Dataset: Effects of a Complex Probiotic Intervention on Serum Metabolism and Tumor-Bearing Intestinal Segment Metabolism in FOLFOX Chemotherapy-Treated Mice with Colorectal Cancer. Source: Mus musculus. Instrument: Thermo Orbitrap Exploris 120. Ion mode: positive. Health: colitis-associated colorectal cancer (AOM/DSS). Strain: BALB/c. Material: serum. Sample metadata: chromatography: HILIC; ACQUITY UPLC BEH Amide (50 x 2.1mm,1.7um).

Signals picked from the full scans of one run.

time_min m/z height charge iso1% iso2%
0.40 103.075 1.1e6 - - -
0.40 159.092 8.8e5 - - -
0.40 201.110 5.9e5 - - -
0.40 187.087 5.5e5 - - -
0.40 189.066 5.1e5 - - -
0.40 261.110 4.4e5 - - -
0.40 156.068 4.2e5 - - -
0.40 149.071 4.0e5 - - -
0.40 161.117 3.8e5 - - -
0.40 144.102 2.7e5 - - -
0.40 330.124 2.2e5 - - -
0.41 295.227 2.9e6 - - -
0.41 277.216 2.9e6 - - -
0.41 317.211 2.9e6 1 21 -
0.41 327.232 2.8e6 - - -
0.41 267.180 2.7e6 - - -
0.41 315.161 1.9e6 - - -
0.41 172.087 1.7e6 - - -
0.41 741.529 1.4e6 - - -
0.41 742.537 1.3e6 - - -
0.41 284.208 1.1e6 - - -
0.41 174.068 1.1e6 - - -
0.41 187.144 1.1e6 - - -
0.41 299.201 1.0e6 - - -
0.41 86.096 8.5e5 - - -
0.41 125.071 6.6e5 - - -
0.41 332.139 2.8e5 - - -
0.42 165.112 2.4e6 - - -
0.42 231.120 2.0e6 - - -
0.42 359.151 1.7e6 - - -
0.42 279.232 1.5e6 - - -
0.42 627.536 1.4e6 - - -
0.42 185.071 9.0e5 - - -
0.42 874.545 6.4e5 - - -
0.42 885.550 6.1e5 - - -
0.42 345.135 4.8e5 - - -
0.42 907.532 4.5e5 - - -
0.42 176.071 2.9e5 - - -
0.42 103.131 2.3e5 - - -
0.43 359.220 2.2e6 - - -
0.43 325.145 2.2e6 - - -
0.43 783.648 1.9e6 - - -
0.43 207.076 1.5e6 - - -
0.43 233.092 1.5e6 - - -
0.43 382.295 1.3e6 - - -
0.43 326.150 1.0e6 - - -
0.43 205.097 9.8e5 - - -
0.43 329.140 7.4e5 - - -
0.43 237.149 6.7e5 - - -
0.43 347.151 4.8e5 - - -
0.43 333.206 4.2e5 - - -
0.43 87.055 3.1e5 - - -
0.45 290.269 2.7e6 - - -
0.45 281.175 2.1e6 - - -
0.45 792.551 1.4e6 - - -
0.45 768.553 1.4e6 - - -
0.45 990.703 1.2e6 - - -
0.45 145.076 6.4e5 - - -
0.45 279.159 6.0e5 - - -
0.45 717.593 5.2e5 - - -
0.45 707.596 2.5e5 - - -
0.45 102.055 2.2e5 - - -
0.46 240.181 2.8e6 - - -
0.46 744.554 2.6e6 1 47 -
0.46 89.060 2.1e6 - - -
0.46 689.560 2.0e6 - - -
0.46 805.626 2.0e6 - - -
0.46 809.652 1.7e6 - - -
0.46 233.079 1.3e6 - - -
0.46 78.175 1.2e6 - - -
0.46 170.072 1.1e6 - - -
0.46 168.123 1.0e6 - - -
0.46 212.149 1.0e6 - - -
0.46 133.086 8.9e5 - - -
0.46 118.086 3.8e5 - - -
0.46 836.665 3.0e5 - - -
0.47 785.654 2.7e6 - - -
0.47 86.953 1.4e6 - - -
0.47 173.078 1.3e6 - - -
0.47 256.176 1.3e6 - - -
0.47 431.314 1.2e6 - - -
0.47 331.156 1.2e6 - - -
0.47 261.131 1.1e6 - - -
0.47 806.612 1.1e6 - - -
0.47 193.122 8.1e5 - - -
0.47 386.200 6.1e5 - - -
0.47 675.544 5.0e5 - - -
0.47 90.186 3.6e5 - - -
0.47 90.521 3.4e5 - - -
0.47 130.159 3.3e5 - - -
0.47 691.566 2.7e5 - - -
0.47 727.578 2.4e5 - - -
0.48 262.238 2.6e6 - - -
0.48 799.670 2.5e6 - - -
0.48 702.564 1.3e6 - - -
0.48 730.581 1.2e6 - - -
0.48 337.235 9.4e5 - - -
0.48 810.641 8.6e5 - - -
0.48 328.233 8.3e5 - - -
0.48 370.259 8.1e5 - - -
0.48 321.131 7.1e5 - - -
0.48 305.157 6.4e5 - - -
0.48 297.243 4.5e5 - - -
0.48 375.214 4.1e5 - - -
0.48 575.467 3.3e5 - - -
0.48 759.622 3.0e5 - - -
0.48 611.185 2.7e5 - - -
0.49 90.067 1.9e6 - - -
0.49 409.331 1.9e6 - - -
0.49 398.290 1.2e6 - - -
0.49 298.274 1.1e6 - - -
0.49 280.264 1.1e6 - - -
0.49 335.222 1.1e6 - - -
0.49 365.157 8.9e5 - - -
0.49 372.259 6.1e5 - - -
0.49 820.585 5.5e5 - - -
0.49 788.664 3.5e5 - - -
0.50 349.183 7.4e5 - - -
0.50 185.128 6.5e5 - - -
0.50 245.059 6.1e5 - - -
0.50 296.135 3.9e5 - - -
0.50 864.586 3.5e5 - - -
0.50 577.483 2.8e5 - - -
0.50 92.037 2.0e5 - - -
0.51 86.953 2.5e6 - - -
0.51 371.228 2.4e6 - - -
0.51 732.613 1.6e6 - - -
0.51 111.055 1.3e6 - - -
0.51 188.967 9.8e5 - - -
0.51 130.086 9.4e5 - - -
0.51 409.184 8.9e5 - - -
0.51 393.210 7.8e5 - - -
0.51 793.554 6.3e5 - - -
0.51 758.640 5.9e5 - - -
0.51 177.066 3.4e5 - - -
0.51 700.529 3.2e5 - - -
0.51 102.091 3.0e5 - - -
0.52 108.056 8.9e5 - - -
0.52 775.605 8.4e5 - - -
0.52 415.254 7.9e5 - - -
0.52 251.128 6.7e5 - - -
0.52 437.236 6.0e5 - - -
0.52 140.002 5.8e5 - - -
0.52 714.549 5.8e5 - - -
0.52 231.014 5.6e5 - - -
0.52 181.028 4.5e5 - - -
0.52 140.118 4.2e5 - - -
0.52 610.184 4.1e5 - - -
0.52 766.538 3.5e5 - - -
0.52 84.081 3.5e5 - - -
0.52 135.044 2.9e5 - - -
0.53 90.178 2.6e6 - - -
0.53 845.625 2.1e6 - - -
0.53 86.060 1.8e6 - - -
0.53 878.571 1.7e6 - - -
0.53 842.605 1.1e6 - - -
0.53 460.312 4.5e5 - - -
0.53 81.619 3.0e5 - - -
0.53 733.557 2.4e5 - - -
0.55 205.097 2.8e6 - - -
0.55 767.615 2.7e6 - - -
0.55 90.957 2.6e6 - - -
0.55 89.730 2.5e6 - - -
0.55 892.678 1.7e6 - - -
0.55 497.236 1.0e6 - - -
0.56 88.290 2.7e6 - - -
0.56 802.574 2.4e6 - - -
0.56 870.693 2.1e6 - - -
0.56 85.287 2.0e6 - - -
0.56 828.687 1.6e6 1 63 -
0.56 88.066 1.5e6 - - -
0.56 86.285 1.2e6 - - -
0.56 93.069 1.1e6 - - -
0.57 842.664 2.2e6 1 48 -
0.57 89.618 2.2e6 - - -
0.57 764.560 2.1e6 1 51 -
0.57 88.514 1.3e6 - - -
0.57 744.629 9.7e5 - - -
0.58 564.358 2.8e6 - - -
0.58 90.403 2.5e6 - - -
0.58 88.510 2.2e6 - - -
0.58 738.543 1.9e6 1 41 -
0.58 85.399 1.7e6 - - -
0.58 302.305 1.2e6 - - -
0.58 802.668 1.2e6 - - -
0.58 85.511 1.1e6 - - -
0.58 90.515 1.1e6 - - -
0.58 83.170 6.8e5 - - -
0.59 87.625 2.5e6 - - -
0.59 792.553 2.4e6 - - -
0.59 87.736 2.2e6 - - -
0.59 774.638 1.9e6 - - -
0.59 88.958 1.9e6 - - -
0.59 740.559 1.3e6 - - -
0.60 196.647 8.3e5 - - -
0.61 84.733 2.6e6 - - -
0.61 189.645 2.4e6 - - -
0.61 828.614 1.8e6 - - -
0.61 193.098 1.3e6 - - -
0.61 766.537 1.1e6 - - -
